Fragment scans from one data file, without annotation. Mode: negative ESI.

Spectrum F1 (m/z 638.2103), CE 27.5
# m/z abundance
59.0139 7
61.9883 100

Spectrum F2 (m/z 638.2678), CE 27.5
# m/z abundance
61.9883 100

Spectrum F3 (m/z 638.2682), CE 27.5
# m/z abundance
61.9884 100
480.2442 2
638.2587 2

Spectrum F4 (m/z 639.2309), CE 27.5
# m/z abundance
72.9930 2
75.0087 100

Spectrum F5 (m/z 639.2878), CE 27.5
# m/z abundance
85.0295 2
191.0563 100

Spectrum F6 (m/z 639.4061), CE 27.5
# m/z abundance
61.9883 11
97.0298 2
171.1030 8
183.1393 13
211.1339 4
233.1559 2
235.1709 8
275.2023 17
277.2179 10
291.1972 13
293.2122 26
309.2083 12
327.2183 4
426.7033 2
434.1343 2
448.2233 8
449.2272 3
463.2501 4
473.2348 3
489.1914 4
490.1994 11
491.2378 3
492.1783 3
501.2311 3
507.2023 12
545.2206 10
563.2272 27
579.2217 3
580.2298 50
595.2490 5
603.4279 100

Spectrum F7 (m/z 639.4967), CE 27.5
# m/z abundance
61.9883 100
67.0580 3
72.4529 4
88.3295 4
111.2019 3
254.1130 3
262.4194 3

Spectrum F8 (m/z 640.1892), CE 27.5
# m/z abundance
61.9883 100
134.0372 3
193.0510 3

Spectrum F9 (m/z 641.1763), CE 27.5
# m/z abundance
96.9600 100

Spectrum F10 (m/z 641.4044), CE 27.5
# m/z abundance
78.9583 4
147.0812 5
151.8528 4
171.1026 6
207.1002 6
211.1338 6
227.1806 5
245.1918 6
257.1516 5
273.1473 6
275.1992 5
285.1467 20
291.1983 15
295.1686 5
297.1839 74
313.1789 100
329.1727 19
329.2330 6
331.1890 18
469.1814 4

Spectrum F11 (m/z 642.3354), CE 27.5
# m/z abundance
61.9883 100

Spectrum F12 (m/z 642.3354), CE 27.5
# m/z abundance
61.9883 100

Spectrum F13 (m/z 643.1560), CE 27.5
# m/z abundance
96.9600 100

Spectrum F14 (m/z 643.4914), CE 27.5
# m/z abundance
61.9883 100
95.9770 2
123.0415 3
154.2027 2
235.1543 3
290.0145 3
444.2221 4

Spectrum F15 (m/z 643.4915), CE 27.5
# m/z abundance
61.9884 100
83.0223 3
177.1533 2
425.1282 3

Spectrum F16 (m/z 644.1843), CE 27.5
# m/z abundance
160.0404 100
204.0303 7
366.0831 46

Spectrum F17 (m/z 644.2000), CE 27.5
# m/z abundance
61.9883 100

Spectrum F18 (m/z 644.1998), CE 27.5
# m/z abundance
61.9883 100

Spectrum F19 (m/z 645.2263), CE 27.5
# m/z abundance
85.0295 3
191.0563 100

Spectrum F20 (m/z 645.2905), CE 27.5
# m/z abundance
52.0806 1
78.9590 18
96.9696 2
99.0813 6
127.1128 2
139.1124 15
152.9958 28
157.1228 3
171.1028 58
211.1337 18
223.0016 3
229.1450 11
241.0114 17
259.0206 2
277.7644 1
315.0512 2
329.2338 37
359.3810 1
546.4500 1
629.7873 2
645.2899 100

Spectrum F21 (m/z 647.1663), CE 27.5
# m/z abundance
96.9600 100

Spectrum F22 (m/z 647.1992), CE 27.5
# m/z abundance
85.0296 2
113.0244 100
533.1697 2

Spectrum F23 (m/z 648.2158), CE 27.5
# m/z abundance
61.9884 100
164.0482 2
223.0606 4
585.2195 4

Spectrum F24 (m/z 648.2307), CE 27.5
# m/z abundance
75.7192 77
78.6419 75
86.7621 66
92.2313 100
105.6457 73
201.4742 81
377.1238 83
430.7383 98
534.4755 83

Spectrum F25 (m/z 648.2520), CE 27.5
# m/z abundance
61.9883 100
193.0507 5
585.2537 3

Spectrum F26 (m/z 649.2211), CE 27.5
# m/z abundance
85.0293 3
191.0562 100

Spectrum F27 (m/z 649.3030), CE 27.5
# m/z abundance
59.0136 2
137.0244 49
281.0471 2
321.0771 8
335.0905 2
347.0928 8
389.1398 14
457.2021 7
474.2052 4
515.2771 2
543.2758 81
561.2833 8
649.3009 100

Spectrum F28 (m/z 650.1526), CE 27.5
# m/z abundance
93.0345 33
137.0244 100

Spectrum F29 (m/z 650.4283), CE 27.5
# m/z abundance
61.9883 100

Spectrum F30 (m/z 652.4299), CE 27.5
# m/z abundance
87.0087 100
652.4302 16

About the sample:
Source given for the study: Coptis chinensis
MS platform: Q Exactive
Dataset: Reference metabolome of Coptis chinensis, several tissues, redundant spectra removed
